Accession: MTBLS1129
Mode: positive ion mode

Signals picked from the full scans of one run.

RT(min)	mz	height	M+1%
2.65	273.951	6.5e3	-
2.65	236.999	5.8e3	-
2.65	495.091	9.3e3	-
2.65	742.128	8.4e3	53
2.65	239.969	7.0e3	-
2.66	393.411	6.0e4	-
2.66	388.455	3.4e4	-
2.66	593.910	2.3e4	-
2.66	594.109	2.1e4	-
2.66	205.091	2.0e4	19
2.66	393.567	1.4e4	-
2.66	594.309	1.2e4	-
2.66	728.039	8.3e3	-
2.66	594.509	6.2e3	-
2.66	416.286	5.7e3	-
2.67	823.593	7.5e4	-
2.67	617.951	5.9e4	-
2.67	823.428	5.3e4	135
2.67	823.928	5.1e4	-
2.67	706.511	4.9e4	-
2.67	617.827	4.1e4	67
2.67	618.205	4.1e4	-
2.67	705.799	2.6e4	38
2.67	706.656	2.5e4	-
2.67	988.112	1.9e4	-
2.67	823.263	1.9e4	-
2.67	988.313	1.9e4	-
2.67	618.451	1.5e4	-
2.67	830.087	1.5e4	-
2.67	988.508	1.4e4	-
2.67	987.911	1.3e4	35
2.67	829.917	1.3e4	93
2.67	711.504	1.1e4	-
2.67	988.709	8.6e3	-
2.67	618.582	7.8e3	-
2.67	728.214	7.3e3	-
2.67	995.699	6.8e3	-
2.67	549.290	6.1e3	83
2.67	995.898	6.0e3	-
2.67	728.385	5.7e3	-
